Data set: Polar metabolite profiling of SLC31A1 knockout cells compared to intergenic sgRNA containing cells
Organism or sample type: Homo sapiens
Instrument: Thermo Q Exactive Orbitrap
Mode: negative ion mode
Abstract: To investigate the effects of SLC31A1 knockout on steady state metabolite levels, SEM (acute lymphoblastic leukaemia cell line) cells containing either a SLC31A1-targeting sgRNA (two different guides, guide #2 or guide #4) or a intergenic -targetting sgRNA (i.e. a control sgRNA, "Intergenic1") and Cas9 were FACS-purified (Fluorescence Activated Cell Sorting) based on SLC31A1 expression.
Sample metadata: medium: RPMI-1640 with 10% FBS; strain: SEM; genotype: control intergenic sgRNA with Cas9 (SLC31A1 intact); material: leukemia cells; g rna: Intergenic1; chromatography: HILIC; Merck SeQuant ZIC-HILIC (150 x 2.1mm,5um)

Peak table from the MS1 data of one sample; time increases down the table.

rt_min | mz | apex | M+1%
18.11 | 789.408 | 3.6e5 | -
18.11 | 864.723 | 3.3e5 | -
18.11 | 190.955 | 3.3e5 | -
18.11 | 613.300 | 2.8e5 | -
18.11 | 296.919 | 2.2e5 | -
18.11 | 772.250 | 2.0e5 | 104
18.11 | 696.777 | 1.8e5 | -
18.11 | 792.245 | 1.6e5 | 75
18.11 | 211.953 | 1.6e5 | -
18.11 | 163.994 | 1.5e5 | -
18.11 | 707.772 | 1.5e5 | -
18.11 | 303.909 | 1.2e5 | -
18.11 | 898.211 | 1.0e5 | -
18.11 | 417.862 | 9.1e4 | -
18.11 | 242.945 | 9.0e4 | -
18.11 | 438.865 | 8.9e4 | -
18.12 | 685.778 | 1.3e6 | 18
18.12 | 368.384 | 1.1e6 | 49
18.12 | 579.811 | 1.0e6 | 10
18.12 | 348.388 | 1.0e6 | 52
18.12 | 771.748 | 1.0e6 | 20
18.12 | 171.960 | 6.5e5 | -
18.12 | 526.828 | 4.8e5 | -
18.12 | 343.897 | 4.8e5 | -
18.12 | 908.710 | 4.4e5 | -
18.12 | 719.266 | 3.9e5 | -
18.12 | 124.001 | 3.5e5 | -
18.12 | 256.927 | 3.0e5 | -
18.12 | 482.870 | 2.9e5 | -
18.12 | 416.947 | 2.7e5 | -
18.12 | 633.297 | 2.6e5 | 74
18.12 | 560.317 | 2.6e5 | 86
18.12 | 121.029 | 2.4e5 | -
18.12 | 970.688 | 2.4e5 | -
18.12 | 950.693 | 2.0e5 | -
18.12 | 739.261 | 1.9e5 | 118
18.12 | 378.886 | 1.8e5 | -
18.12 | 309.951 | 1.8e5 | -
18.12 | 227.966 | 1.7e5 | -
18.12 | 449.861 | 1.6e5 | -
18.12 | 168.962 | 1.6e5 | -
18.12 | 878.215 | 1.3e5 | -
18.12 | 825.231 | 1.3e5 | -
18.12 | 489.853 | 1.2e5 | -
18.12 | 767.752 | 1.2e5 | -
18.12 | 82.973 | 1.2e5 | -
18.12 | 400.653 | 1.0e5 | -
18.12 | 180.926 | 1.0e5 | -
18.12 | 286.922 | 8.5e4 | -
18.14 | 144.975 | 1.3e6 | 5
18.14 | 453.850 | 8.9e5 | -
18.14 | 791.744 | 7.1e5 | 16
18.14 | 82.975 | 6.2e5 | -
18.14 | 246.942 | 4.6e5 | -
18.14 | 269.958 | 3.1e5 | -
18.14 | 362.891 | 2.2e5 | -
18.14 | 122.972 | 2.1e5 | -
18.14 | 454.351 | 1.7e5 | -
18.14 | 389.877 | 1.6e5 | -
18.14 | 580.313 | 1.6e5 | 69
18.14 | 182.989 | 1.3e5 | -
18.14 | 749.766 | 1.2e5 | -
18.14 | 944.028 | 1.1e5 | -
18.14 | 102.990 | 9.9e4 | -
18.14 | 103.413 | 8.8e4 | -
18.14 | 222.927 | 8.7e4 | -
18.14 | 601.805 | 8.4e4 | -
18.16 | 754.087 | 4.4e5 | -
18.16 | 123.971 | 3.6e5 | -
18.16 | 897.709 | 3.6e5 | -
18.16 | 372.893 | 2.1e5 | -
18.16 | 188.930 | 1.8e5 | -
18.16 | 156.955 | 1.7e5 | -
18.16 | 468.855 | 1.5e5 | -
18.16 | 402.884 | 1.5e5 | -
18.16 | 522.863 | 1.3e5 | -
18.16 | 383.889 | 1.3e5 | -
18.16 | 334.733 | 9.3e4 | -
18.16 | 312.901 | 8.6e4 | -
18.18 | 738.759 | 1.0e6 | -
18.18 | 654.789 | 2.9e5 | -
18.18 | 167.961 | 2.3e5 | -
18.18 | 203.987 | 2.0e5 | -
18.18 | 895.373 | 2.0e5 | -
18.18 | 164.978 | 1.7e5 | -
18.18 | 754.422 | 1.5e5 | -
18.20 | 438.929 | 3.1e5 | -
18.20 | 266.929 | 2.8e5 | -
18.20 | 260.952 | 2.8e5 | -
18.20 | 666.782 | 2.2e5 | -
18.20 | 372.957 | 1.8e5 | -
18.20 | 228.947 | 1.7e5 | -
18.20 | 803.075 | 1.5e5 | -
18.20 | 845.230 | 1.4e5 | -
18.20 | 101.989 | 1.1e5 | -
18.20 | 286.890 | 8.4e4 | -
18.26 | 200.957 | 1.7e5 | -
18.26 | 760.757 | 1.3e5 | -
18.28 | 122.964 | 9.4e4 | -
18.34 | 830.054 | 1.0e5 | -
